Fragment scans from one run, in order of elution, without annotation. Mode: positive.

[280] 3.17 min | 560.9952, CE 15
127.0856 51
169.1383 49
175.1179 97
227.0747 54
228.9753 51
245.0811 48
257.1148 54
272.1172 65
276.2318 49
279.0800 74
302.9519 48
345.0322 48
378.6908 100
383.1945 51
390.7299 60
414.6705 55
425.4927 51
445.2860 54
462.5104 51
526.2961 51
543.3325 58
552.5171 91

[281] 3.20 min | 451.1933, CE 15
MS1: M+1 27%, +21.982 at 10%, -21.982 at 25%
109.0670 14
159.1185 17
172.0757 20
189.1237 18
202.0841 17
207.9999 13
211.0776 13
228.0738 15
234.7499 24
255.1071 19
256.0505 24
257.1553 25
259.1478 14
262.1487 14
267.0650 27
273.9796 16
275.1615 39
277.1098 20
277.1416 13
277.1762 100
277.1825 29
331.1302 19

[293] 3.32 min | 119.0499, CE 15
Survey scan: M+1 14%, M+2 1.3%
100.9560 37
119.0511 100

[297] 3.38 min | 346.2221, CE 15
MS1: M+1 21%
103.0384 27
111.9831 33
131.0000 24
135.1161 38
139.1113 100
153.0697 33
162.0208 22
177.0974 21
184.0685 37
188.0909 35
190.0686 20
190.0836 22
191.8649 31
193.0764 22
197.0865 24
232.9483 22
242.1472 30
251.1450 24
264.0483 30
295.1693 27
331.8368 29
346.2169 81

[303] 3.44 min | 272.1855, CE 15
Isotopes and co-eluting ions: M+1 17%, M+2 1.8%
111.9873 90
120.0800 41
129.0720 53
131.0704 51
133.9799 47
138.9510 49
143.0854 100
149.0949 56
162.0700 79
165.0567 47
170.1688 44
193.9053 46
199.0715 57
211.0758 54
213.1071 84
214.1341 41
223.7412 41
229.0520 50
232.0186 43
237.1902 41
238.1811 44
268.9420 54

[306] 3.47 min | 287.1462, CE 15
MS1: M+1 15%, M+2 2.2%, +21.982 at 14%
109.1040 9
118.0128 10
119.0866 15
133.0876 8
133.9902 21
134.0981 59
141.0727 22
150.1011 11
185.0938 13
188.0940 14
201.0709 11
201.1018 100
202.0844 23
215.1208 10
217.0735 9
231.0841 9
243.0795 35
247.1009 15
247.1071 11
248.1097 13
261.0885 29
287.1468 16

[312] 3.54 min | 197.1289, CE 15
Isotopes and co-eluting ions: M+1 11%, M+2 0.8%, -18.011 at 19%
107.0480 19
107.0519 34
111.0443 17
111.0481 23
112.0481 7
112.0523 24
125.0645 42
132.9990 27
134.0605 18
141.0695 21
143.0854 24
145.0638 11
145.1023 13
151.0089 11
152.0607 21
153.0733 14
153.0910 100
177.0625 23

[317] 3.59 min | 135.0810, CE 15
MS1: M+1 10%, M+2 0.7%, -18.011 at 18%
118.0676 100

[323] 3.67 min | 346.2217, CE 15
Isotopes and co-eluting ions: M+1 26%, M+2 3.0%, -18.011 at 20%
105.0724 43
107.0856 100
108.9618 53
110.1054 48
115.0419 43
123.1219 43
135.0145 46
148.0084 58
150.1355 56
153.1281 97
169.1236 62
174.8258 45
180.1004 60
189.0905 43
194.0743 67
204.0738 48
213.1270 78
214.0797 62
215.7971 48
220.8314 62
243.0574 44
251.1846 51

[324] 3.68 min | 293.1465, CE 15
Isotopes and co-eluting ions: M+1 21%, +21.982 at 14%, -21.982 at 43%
101.0438 42
121.9907 68
142.1496 49
150.0401 66
169.0727 43
176.0953 49
178.0754 47
183.0932 55
183.1253 53
186.9239 56
187.1010 72
191.0703 42
192.0079 42
192.1140 42
193.0851 57
210.9193 47
212.0956 45
225.0801 87
236.1153 57
244.8995 53
251.1656 100
293.1474 68

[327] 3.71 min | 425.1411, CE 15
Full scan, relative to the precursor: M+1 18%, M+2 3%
141.0223 7
142.0780 6
175.1133 7
189.0918 5
203.0899 5
203.1068 5
215.2080 6
231.1381 5
233.1528 10
235.1270 5
241.2229 6
249.1107 100
249.1480 14
250.1111 8
250.1500 5
251.1153 7
251.1247 11
253.1415 14
273.9706 6
280.0636 5
309.9971 5
310.8437 6

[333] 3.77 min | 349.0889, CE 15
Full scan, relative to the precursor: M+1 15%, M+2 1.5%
131.0845 65
145.0528 46
145.1044 63
147.0829 72
152.1123 63
167.0835 44
174.0157 43
179.0836 62
186.1073 54
191.0120 54
196.0844 48
200.0181 54
203.0721 63
205.1963 62
208.0784 46
223.0121 51
223.1466 54
230.0774 52
236.1085 44
240.7246 46
277.0630 100
309.7508 48

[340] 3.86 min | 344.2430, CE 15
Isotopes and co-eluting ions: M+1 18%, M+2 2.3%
106.0732 43
108.9715 39
125.9956 33
132.9073 46
141.0195 45
144.0918 34
144.8422 34
149.0972 36
156.0565 49
164.1053 34
165.0221 34
165.1283 100
176.0593 36
201.0082 34
203.1426 38
224.1053 63
225.0212 43
240.0681 71
255.8696 38
257.1564 36
257.9211 34
295.0912 72

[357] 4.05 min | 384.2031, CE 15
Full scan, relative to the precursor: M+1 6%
120.0825 30
122.9902 17
133.1039 34
135.0782 16
142.0614 23
149.0979 20
172.9904 16
173.0172 18
173.1293 18
181.0896 17
186.9945 24
192.1484 26
207.0941 23
208.0549 19
223.0464 20
235.1333 19
293.8099 16
294.0586 19
295.0676 19
312.1538 16
365.1180 19
384.2029 100

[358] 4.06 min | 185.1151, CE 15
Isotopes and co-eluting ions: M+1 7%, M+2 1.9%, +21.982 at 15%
100.0772 38
101.0382 65
117.0693 60
119.0861 100
126.9718 41
128.0633 52
131.0844 51
139.0745 52
154.0535 65
155.0888 68
156.0858 52
160.0736 81
169.0636 52
169.0786 65

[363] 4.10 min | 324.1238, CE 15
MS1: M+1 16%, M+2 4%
105.0726 47
107.0839 32
109.1039 28
110.0604 38
119.0862 100
137.1100 36
168.0562 46
168.9927 45
175.9590 57
180.9348 34
189.0363 28
192.0986 41
205.1838 29
209.8706 69
209.8758 44
213.0871 42
227.8841 28
276.1083 35
277.0847 30
285.3040 33
293.1809 30
296.1973 29

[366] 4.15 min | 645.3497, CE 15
158.1052 30
167.1218 28
175.1122 31
178.1435 27
238.0999 25
269.0753 24
309.1155 25
312.1162 34
339.1099 24
375.0721 27
408.1887 31
454.9826 29
476.1642 30
496.7755 32
501.0781 24
540.0107 25
581.2489 46
587.2873 26
630.0037 40
639.6800 67
645.3420 85
645.3589 100

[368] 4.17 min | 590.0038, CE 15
114.0910 69
114.0950 55
159.1139 100
165.1366 73
175.1186 64
264.0693 61
282.8370 59
293.6900 75
323.1632 56
325.2251 55
333.3192 64
369.1417 55
389.2470 54
404.4221 54
416.7497 88
417.3923 55
462.4247 95
484.1167 68
512.1456 74
523.9030 60
537.2857 57
570.3643 54

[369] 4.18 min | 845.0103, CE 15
105.9583 19
286.1734 100
289.1905 17
292.2630 25
374.1873 24
381.2058 18
401.1938 17
422.2027 22
440.2191 17
459.3448 19
469.3250 22
488.0407 18
532.1445 19
650.4829 18
656.9201 18
684.2004 19
686.3708 28
711.6623 33
779.7855 37
781.8482 22
791.8411 18
839.0494 42

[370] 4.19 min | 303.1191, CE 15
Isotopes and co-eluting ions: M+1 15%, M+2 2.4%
109.0616 43
109.0748 36
114.9772 41
119.0480 40
119.0843 39
124.0401 32
131.0317 32
132.9047 27
146.1051 30
149.0600 36
152.9758 35
157.0874 48
162.0513 39
167.0723 27
171.9242 31
172.8599 100
173.0702 32
188.0820 31
202.8500 30
243.1095 58
289.0901 43
294.3122 41

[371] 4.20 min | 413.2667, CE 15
110.1038 30
119.0180 40
119.0837 33
135.0164 34
153.0204 75
161.0982 37
182.9930 34
191.0361 49
209.0492 100
219.0680 30
227.0566 67
229.0121 37
242.1198 31
245.0670 28
249.8336 36
251.0078 30
284.0805 35
290.1092 28
301.0087 31
319.2082 32
334.8538 41
395.2500 38

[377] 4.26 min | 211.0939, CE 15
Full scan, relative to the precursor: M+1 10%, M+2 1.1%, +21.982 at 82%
100.9314 42
115.0521 50
128.9977 72
144.0813 97
151.0545 55
151.0626 100
157.0656 80
165.0657 50

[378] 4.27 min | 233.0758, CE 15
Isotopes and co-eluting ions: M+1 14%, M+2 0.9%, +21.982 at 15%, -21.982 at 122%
100.9131 42
105.0004 34
105.0704 35
115.0568 37
120.0467 35
128.0643 35
132.9039 95
133.0636 65
133.9111 92
135.0810 39
136.9181 55
138.0980 50
140.0257 47
146.1210 39
147.0812 50
148.9913 39
152.9891 45
153.0705 100
174.0565 45
176.0808 37
205.0786 45
226.0780 37

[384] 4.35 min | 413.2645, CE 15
120.0816 34
128.0625 35
129.0731 41
138.9935 46
144.0149 45
163.1098 51
170.9394 37
182.9760 35
183.1215 54
193.0571 42
200.0365 46
218.1148 45
220.1431 79
232.9383 35
237.0793 45
237.1129 100
288.2362 37
298.9472 35
312.8437 41
334.0702 38
352.8826 35
413.2635 65

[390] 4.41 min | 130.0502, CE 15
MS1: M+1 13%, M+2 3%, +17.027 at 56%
102.0465 44
103.0529 44
103.0580 34
103.1005 44
104.0547 15
104.0592 34
105.0564 28
127.0523 26
128.0488 100

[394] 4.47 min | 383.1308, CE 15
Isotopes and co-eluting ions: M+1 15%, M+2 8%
136.0813 60
137.0981 70
141.9999 80
147.1221 47
163.1492 50
164.9857 67
166.0345 53
196.9804 98
209.0444 50
209.1142 100
233.0258 55
237.0860 75
240.0871 47
247.0925 67
253.0463 60
289.0511 48
297.0970 57
299.1458 47
303.1073 57
339.1100 50
339.2105 47
343.0534 57

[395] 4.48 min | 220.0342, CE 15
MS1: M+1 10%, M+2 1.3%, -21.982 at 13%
105.0671 38
105.0716 31
107.0879 100
115.0559 24
119.0855 27
132.0898 26
135.0444 56
136.9334 44
139.0399 29
143.0709 50
145.1054 52
148.9896 54
159.0329 34
159.0801 33
165.0684 39
175.0036 30
178.0788 27
201.2099 36
202.0882 29
206.0689 27
206.1678 41
218.0786 27

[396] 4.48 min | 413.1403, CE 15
101.0360 57
121.0692 60
135.1165 69
176.1097 29
179.9796 30
199.9495 68
201.1517 29
204.0565 35
204.0940 29
222.9310 29
235.0985 54
237.1123 100
239.1703 31
247.0417 30
247.1187 43
265.1240 55
279.0062 41
293.1248 32
346.0432 44
369.1410 44
377.2257 32
389.0783 33

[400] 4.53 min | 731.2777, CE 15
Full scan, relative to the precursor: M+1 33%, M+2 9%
123.0119 4
191.0743 21
209.0853 24
237.0808 5
269.1054 11
279.0899 4
281.1059 13
297.1008 29
325.0962 11
339.1119 4
349.0963 11
367.1065 5
385.1164 100
386.1198 17
403.1260 4
471.1170 5
555.2465 32
556.2497 10
561.1462 4
713.2695 9
714.2732 5
731.2774 87

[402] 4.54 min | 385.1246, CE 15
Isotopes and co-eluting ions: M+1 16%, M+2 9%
107.0860 100
138.0239 33
147.1012 25
149.1368 57
159.1191 35
171.1165 26
174.9863 26
175.0990 24
179.0565 25
191.0762 30
192.0775 34
195.1397 28
197.0095 25
207.0679 41
211.1327 46
237.8499 30
273.0353 22
282.1169 33
325.0971 33
344.2558 24
345.1492 28
385.1213 32

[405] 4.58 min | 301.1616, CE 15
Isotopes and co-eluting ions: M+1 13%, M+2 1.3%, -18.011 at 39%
123.0813 32
129.0675 20
130.9818 20
132.0797 17
137.1722 23
153.0220 19
156.1111 23
169.0358 18
172.0759 28
178.0671 21
180.0851 17
181.0769 17
181.1031 47
183.0066 25
190.8766 16
192.1289 16
197.0280 21
255.0788 18
265.0521 24
285.1869 32
287.0981 22
301.1632 100

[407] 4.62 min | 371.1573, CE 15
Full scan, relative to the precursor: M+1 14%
104.9699 42
107.0839 100
109.1040 42
111.9599 38
119.0853 41
131.0894 39
145.9834 62
149.1313 87
158.1060 54
165.1239 55
170.0990 72
177.8759 49
184.0010 67
195.1245 41
197.1182 71
219.0785 51
223.1021 51
235.2817 65
260.0457 49
266.1071 49
303.0661 55
311.8081 52

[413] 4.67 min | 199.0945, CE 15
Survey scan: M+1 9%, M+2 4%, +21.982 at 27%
101.0396 29
103.0561 78
105.8755 29
115.9752 33
125.0986 45
128.0622 90
129.0703 100
142.0810 29
146.8230 27
152.0608 71
156.1357 71
159.9767 41
171.1204 41
174.0209 33
189.0693 53

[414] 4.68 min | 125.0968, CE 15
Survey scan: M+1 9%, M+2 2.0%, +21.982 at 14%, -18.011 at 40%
100.5182 100

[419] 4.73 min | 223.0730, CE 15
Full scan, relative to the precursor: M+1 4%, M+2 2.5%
113.1211 57
120.0828 79
121.1197 50
123.0424 48
123.1001 38
132.9010 33
133.9125 45
138.1248 36
141.0044 45
147.9853 38
154.9955 95
156.0947 67
167.9196 100
181.0314 69
193.0795 40
195.9313 55
208.0399 86
216.1166 33

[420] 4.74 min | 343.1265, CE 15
109.0289 49
112.1127 55
113.1071 72
123.0432 70
123.0805 55
135.1152 49
139.0371 87
145.1021 100
182.1152 96
186.1120 62
188.8665 55
200.1288 53
200.1448 79
200.8008 60
207.8812 62
209.8730 64
237.0153 57
240.1028 53
267.1528 98
281.1259 72
326.2296 62
331.2675 57

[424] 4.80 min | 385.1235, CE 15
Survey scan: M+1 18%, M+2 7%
103.0540 54
105.0716 29
110.9724 25
112.9929 51
132.0566 28
148.9906 25
149.1321 58
152.9872 79
165.9360 29
185.0673 23
187.0428 39
187.0555 49
191.0782 100
191.1446 31
212.1064 28
235.0615 26
236.9549 29
246.9752 32
262.0724 23
286.1030 25
341.1011 25
368.1695 24

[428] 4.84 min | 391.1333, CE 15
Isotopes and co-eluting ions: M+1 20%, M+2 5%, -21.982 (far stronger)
132.9038 6
146.1129 6
159.0050 9
179.0163 5
188.1004 7
197.0827 24
215.1003 16
215.1071 7
221.0020 5
227.0983 6
238.1033 11
250.2768 7
252.9968 11
297.3165 8
307.1519 7
311.7196 6
318.0736 6
323.2999 10
331.1066 7
331.1173 7
379.1907 6
391.1335 100

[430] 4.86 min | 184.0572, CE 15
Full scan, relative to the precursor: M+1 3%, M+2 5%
115.0502 56
115.0542 35
116.0652 100
131.0891 47
132.0534 34
143.0756 28
145.0658 40
157.0646 53
163.0611 26
166.1201 33
167.0513 40
168.0944 33
168.0991 41

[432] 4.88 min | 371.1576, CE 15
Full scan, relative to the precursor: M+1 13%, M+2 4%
121.1025 63
123.0807 75
139.9774 51
153.0698 45
153.9831 65
185.0967 49
195.1307 61
195.1368 62
197.0080 45
213.1688 47
219.1110 71
239.1039 75
246.9960 78
249.0893 49
269.0225 100
291.7946 73
302.0677 61
310.1557 49
317.0407 61
326.0164 59
330.1826 63
330.2160 71

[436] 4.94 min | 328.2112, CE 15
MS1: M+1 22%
112.9534 10
119.0849 15
121.1028 13
125.0942 10
125.0986 11
132.9037 10
144.1035 11
156.8766 9
161.0928 10
162.0110 14
162.0947 11
169.1879 19
198.1143 10
209.8732 100
227.8840 36
230.0845 11
245.0471 11
247.8943 15
253.1904 10
266.0681 15
267.0999 11
328.2076 12

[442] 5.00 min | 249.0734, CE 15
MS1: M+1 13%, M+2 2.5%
107.0862 9
109.9827 8
132.9051 98
133.9121 13
140.9108 10
143.0592 8
148.1142 23
149.9056 100
150.1507 9
150.9158 25
151.9223 24
158.0989 9
167.9157 18
167.9203 30
168.9251 15
168.9959 8
175.0782 14
187.1489 8
190.9341 26
191.1088 9
199.9809 9
203.1085 11

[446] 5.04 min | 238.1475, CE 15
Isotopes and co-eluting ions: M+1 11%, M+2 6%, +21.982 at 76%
100.8765 11
130.8677 7
133.9120 10
137.0998 8
142.0763 8
148.9218 8
149.9071 7
151.0294 7
154.9878 10
156.1749 100
157.1799 27
177.0594 9
182.0556 7
186.0007 9
191.1426 8
195.0329 8
203.1397 7
223.8394 12
233.0657 10
234.1191 25
234.7433 7
238.1458 12

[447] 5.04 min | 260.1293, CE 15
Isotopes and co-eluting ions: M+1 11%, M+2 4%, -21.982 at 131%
123.0079 43
123.0812 55
128.0618 75
136.9309 40
145.0633 80
147.0478 32
151.0780 55
155.0881 100
155.8436 32
164.0970 75
175.0672 34
175.0744 43
187.9949 66
197.0568 37
201.8878 68
214.1215 94
216.0766 42
223.7934 34
231.9972 34
234.8637 40
247.0966 37
260.1284 63

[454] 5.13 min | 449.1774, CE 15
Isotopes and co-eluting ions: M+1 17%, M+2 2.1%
130.0505 16
139.9958 14
152.9467 7
187.0823 14
190.0263 9
200.1093 9
217.1064 7
273.1444 15
276.1555 100
277.1785 9
306.0175 10
315.9017 14
341.3130 8
344.1514 9
346.0277 13
359.1227 11
366.4214 7
390.9681 9
392.0522 7
431.9902 10
449.1710 32
449.1796 55

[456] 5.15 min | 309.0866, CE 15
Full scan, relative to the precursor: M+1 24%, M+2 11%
116.9470 4
132.9097 4
154.9572 7
157.1039 4
169.0785 4
169.9236 4
187.1122 5
192.8726 6
193.0510 5
194.8681 4
207.8803 7
209.8736 100
210.8779 13
227.8813 12
241.1661 5
245.8985 15
250.8974 5
263.0842 16
265.1134 4
269.9105 4
285.1845 4
288.7795 5

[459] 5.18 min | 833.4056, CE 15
197.1444 38
241.1347 38
246.9864 54
294.1397 41
306.3390 39
384.4293 43
410.5055 74
446.7490 51
460.2189 45
474.2680 41
512.3060 41
552.2219 100
604.4066 41
608.4377 54
609.9642 39
677.8298 72
716.9160 49
717.9122 62
744.2023 55
787.8585 91
809.8516 46
829.1729 74

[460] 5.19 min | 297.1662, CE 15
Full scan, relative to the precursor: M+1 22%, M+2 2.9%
112.9181 11
122.9569 13
131.0469 10
135.1187 13
144.8707 12
149.9044 12
152.1091 100
153.1147 14
180.9572 10
182.9435 17
183.1247 14
186.9346 16
192.9083 16
196.0017 10
202.1275 25
207.8666 18
209.9396 13
212.0728 12
221.0479 14
241.8983 10
245.0466 13
251.0908 10

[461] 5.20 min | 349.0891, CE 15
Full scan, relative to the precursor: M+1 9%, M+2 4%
103.0544 43
119.0852 39
125.9989 61
130.0803 39
167.0876 53
169.0987 39
175.1487 39
177.8703 33
179.0850 37
180.0845 39
210.9509 37
211.9068 35
217.0543 35
229.8862 69
248.1271 35
249.0748 100
250.9063 43
259.0658 57
265.1098 41
271.0111 61
303.1321 61
339.0567 57

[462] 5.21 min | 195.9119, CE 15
113.9617 37
118.9217 48
131.9522 38
138.9494 33
139.0385 100
151.0541 37
152.0177 29
153.0704 40
156.0899 38
157.1014 58
164.0606 38
165.0682 37
182.0939 40

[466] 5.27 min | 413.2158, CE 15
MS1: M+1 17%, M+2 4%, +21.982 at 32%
123.0814 43
130.0654 65
131.0875 100
135.1161 88
148.9892 53
155.0850 47
159.1183 59
173.0935 57
191.1482 57
219.1734 62
224.1076 54
235.1009 41
249.0581 46
253.1106 59
258.8185 47
264.1213 50
269.0436 44
269.1053 41
276.0639 71
301.1382 50
354.1186 53
403.0167 46

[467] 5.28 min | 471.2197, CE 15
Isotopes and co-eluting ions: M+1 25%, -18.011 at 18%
124.9565 29
128.0627 40
138.9692 31
163.9900 35
203.0879 28
216.1515 46
237.0829 34
249.1189 34
263.0916 28
274.9409 51
279.1293 29
288.3232 29
292.1256 32
295.1488 69
295.1806 88
295.1895 100
301.0845 37
307.0410 40
322.2385 41
353.1411 40
383.1308 29
392.7373 32

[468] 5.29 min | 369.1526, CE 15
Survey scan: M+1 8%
119.0869 92
149.0568 48
155.0834 85
161.1010 75
166.9340 75
167.0752 60
173.0950 80
195.1409 100
199.9963 50
200.8380 55
205.9840 55
208.9741 50
216.0267 52
226.9593 77
257.1908 50
258.1561 55
267.9808 52
269.8070 80
281.7865 62
307.1558 65
327.0559 80
369.1512 49

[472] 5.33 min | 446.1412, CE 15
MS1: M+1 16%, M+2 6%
136.9207 12
137.0460 9
137.0966 13
177.0899 9
183.0682 8
189.0544 11
205.1067 9
223.9863 11
227.1045 9
251.1775 16
269.1824 11
270.1119 15
273.9576 9
274.1440 13
281.0158 9
283.2191 12
300.1873 10
312.1122 19
356.7645 9
405.1169 10
436.3300 15
446.1411 100

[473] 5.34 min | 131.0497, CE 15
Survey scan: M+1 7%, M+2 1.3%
131.0468 100

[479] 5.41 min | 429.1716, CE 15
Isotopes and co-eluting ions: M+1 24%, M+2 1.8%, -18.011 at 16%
138.0096 17
141.0222 19
141.9711 14
171.9696 14
184.1196 13
237.0522 12
238.8727 13
253.1401 100
254.1427 26
257.1552 12
267.1382 12
269.0672 18
270.0782 12
284.1382 39
301.9117 22
314.0596 20
335.0547 21
351.8606 16
357.7868 14
367.1559 16
389.1959 15
398.7001 18

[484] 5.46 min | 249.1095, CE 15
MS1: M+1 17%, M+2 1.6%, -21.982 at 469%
104.9591 11
109.8630 15
112.9887 17
115.0520 13
120.9883 100
132.9030 72
132.9095 11
134.0576 18
140.0714 10
144.9754 12
149.9075 92
150.9045 17
150.9138 78
150.9200 11
152.0652 15
159.0807 18
161.0590 10
167.8742 10
167.9152 33
187.0772 18
190.9351 14
191.9410 11

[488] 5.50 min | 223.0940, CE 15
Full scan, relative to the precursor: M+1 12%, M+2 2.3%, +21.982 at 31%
104.9595 42
104.9953 43
105.8807 57
109.9731 42
132.9055 100
135.0471 60
142.0118 42
142.9453 62
147.9752 67
147.9971 38
149.9043 58
151.0572 35
162.0929 42
163.9140 43
165.9557 40
176.9586 50
180.0803 53
185.8850 68
187.8271 43
197.2189 57
200.9797 45
213.2599 38

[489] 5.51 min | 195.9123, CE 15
124.0900 70
134.0600 39
135.0433 67
139.8695 45
152.9017 37
156.8645 100
157.1034 41
168.0720 33
171.0449 57

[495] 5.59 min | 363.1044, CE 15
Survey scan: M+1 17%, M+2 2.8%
119.0861 51
147.9851 100
149.9049 48
153.0185 44
159.1182 44
160.9901 35
171.8589 67
172.9924 65
185.0222 56
189.8674 47
199.0192 70
203.1073 39
263.0429 56
275.0528 58
277.0532 39
301.1272 39
303.7904 42
308.2178 39
309.2537 41
319.0641 48
357.8852 59
363.1060 65

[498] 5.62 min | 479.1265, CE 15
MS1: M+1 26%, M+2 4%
153.0268 36
176.9968 30
211.1152 35
248.0407 53
261.0414 33
267.1454 30
283.0648 30
301.1113 38
303.0912 100
303.1171 38
303.1617 33
304.1624 42
305.1739 48
321.1045 44
324.0651 79
325.0722 36
333.2194 37
363.1126 29
378.9828 31
444.1714 36
445.2361 30
479.1242 41

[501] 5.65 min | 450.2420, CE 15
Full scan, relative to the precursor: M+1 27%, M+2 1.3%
112.9715 4
141.8872 4
160.0210 3
184.0454 3
193.0509 3
208.0299 3
209.1154 3
224.2762 3
259.0544 3
259.1258 3
275.1611 9
277.1758 3
295.2273 3
298.8360 3
313.8762 3
313.9923 3
328.9468 3
378.4130 4
382.1293 4
408.0721 4
413.2669 8
450.2433 100

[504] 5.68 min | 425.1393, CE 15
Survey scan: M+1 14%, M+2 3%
117.0715 12
120.0804 9
132.1222 10
151.0759 18
157.0251 16
157.0655 10
163.1122 14
165.0921 9
167.0865 10
173.1983 23
174.1372 11
184.9673 13
202.1235 100
203.1231 79
204.8345 12
234.1505 10
248.0818 17
248.1381 11
249.1096 89
251.1289 15
253.1768 14
267.1205 9

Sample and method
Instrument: Waters SYNAPT G2-S
